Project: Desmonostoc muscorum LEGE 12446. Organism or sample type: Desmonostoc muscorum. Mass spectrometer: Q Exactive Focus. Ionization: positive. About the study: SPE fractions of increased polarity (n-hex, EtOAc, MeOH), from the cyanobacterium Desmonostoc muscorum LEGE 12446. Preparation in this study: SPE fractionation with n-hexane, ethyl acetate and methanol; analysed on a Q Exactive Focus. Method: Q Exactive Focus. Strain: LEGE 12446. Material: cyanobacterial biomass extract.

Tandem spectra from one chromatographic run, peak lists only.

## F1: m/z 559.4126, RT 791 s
559.4134 26
282.1393 12
281.1873 5
281.1358 100

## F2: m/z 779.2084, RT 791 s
779.2081 100
723.8326 1
641.0362 1
609.1768 1
333.1682 2
287.1285 1
279.9219 1
198.9577 1
90.9766 1

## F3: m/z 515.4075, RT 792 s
238.1125 7
237.1096 61
220.1027 12
219.0991 100
194.1232 8
193.1198 94
175.1094 5

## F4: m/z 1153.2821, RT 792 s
1153.2812 100
1138.2534 1
617.5198 1
128.1430 5
128.1321 2
128.0318 2
128.0212 1

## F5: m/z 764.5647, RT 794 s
764.5642 100
85.0630 2
85.0573 1
84.9515 5
84.9458 1

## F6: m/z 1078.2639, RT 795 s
1078.2637 100
1063.2422 1
586.4942 1
585.4883 2
542.4960 1
119.9184 4
119.9085 1

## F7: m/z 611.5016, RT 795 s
611.5029 55
334.2068 20
333.2034 100
319.2229 4
317.2086 13
315.1920 5
167.1044 4

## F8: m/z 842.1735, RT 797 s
842.1752 100
681.6216 3
680.6163 15
663.6107 7
662.6080 51
644.6002 4
626.5899 3
446.4340 4
384.3841 2
296.2580 3
279.2326 2
278.2484 5
261.2218 3

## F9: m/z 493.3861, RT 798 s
493.3851 31
433.3437 10
382.2645 21
381.2609 100
270.1389 5
269.1356 51
223.1308 7

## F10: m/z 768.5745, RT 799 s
768.5746 29
491.2807 24
490.2773 100

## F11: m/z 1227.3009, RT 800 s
1227.2999 100
1212.2750 1

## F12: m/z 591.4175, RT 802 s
591.4167 100
500.3578 6
499.3544 17
486.3412 3
485.3392 11
419.2561 15
418.2527 53
393.2768 4
262.2528 8
119.0854 5
81.0706 2

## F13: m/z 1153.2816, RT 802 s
1153.2814 100
591.4161 1
587.5023 1
585.4874 2
288.3089 1
128.1429 5
128.1322 2
128.0318 2
128.0213 1

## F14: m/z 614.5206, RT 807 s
614.5197 8
337.2295 4
336.2225 33
335.2190 100
334.2084 7
321.2394 4

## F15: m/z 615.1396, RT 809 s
615.1393 100
378.2976 26
337.2293 20
336.2224 98
335.2190 86
331.1891 6
321.2384 8

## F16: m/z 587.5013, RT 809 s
587.5029 100
335.2190 13
331.2612 22
331.2231 15
330.2126 6
310.2076 12
309.2035 97
308.1914 5
307.1875 5
293.2084 7
121.1011 4

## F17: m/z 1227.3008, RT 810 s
1227.3007 100
1212.2786 1
1211.2822 1

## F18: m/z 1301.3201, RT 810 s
1301.3198 100
1286.3044 1

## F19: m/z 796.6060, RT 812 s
796.6067 45
519.3131 21
518.3093 100

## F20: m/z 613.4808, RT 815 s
613.4811 19
336.2224 18
335.2191 100
334.2068 6
333.2033 5

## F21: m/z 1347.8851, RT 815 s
1347.8842 13
687.4423 6
686.4390 57
685.4355 100

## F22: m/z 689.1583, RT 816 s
689.1586 100
630.3785 4
629.3738 12
357.0681 1
310.1228 1
90.0679 1
88.0414 1
69.9300 1
54.9960 1

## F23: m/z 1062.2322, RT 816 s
1062.2325 100
118.1372 3
118.1276 1
118.0262 5
118.0167 1
117.9150 2
117.9057 1

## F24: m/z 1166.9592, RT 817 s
664.4572 21
663.4537 63
608.3947 6
607.3911 19
505.5170 19
504.5137 100
503.5015 10
502.4980 9

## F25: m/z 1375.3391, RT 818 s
1375.3392 100
1360.3140 1
1359.3114 1
712.5837 1
711.5783 1
710.5715 1
152.9271 2
152.8161 5

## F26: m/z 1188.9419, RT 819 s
686.4388 28
685.4357 100
526.4960 22

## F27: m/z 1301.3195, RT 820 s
1301.3199 100
1286.2957 1
1285.3120 1
686.4377 2
685.4352 8
639.4979 8
638.4796 2
637.4792 2

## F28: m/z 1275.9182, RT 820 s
686.4388 24
685.4355 100
614.4953 19
613.4958 87
612.5058 8
611.5009 7

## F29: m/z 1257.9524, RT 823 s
686.4387 9
685.4354 38
596.5098 18
595.5067 100

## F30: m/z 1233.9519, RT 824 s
686.4388 32
685.4356 100
572.5104 19
571.5070 93
570.4956 13
569.4931 12
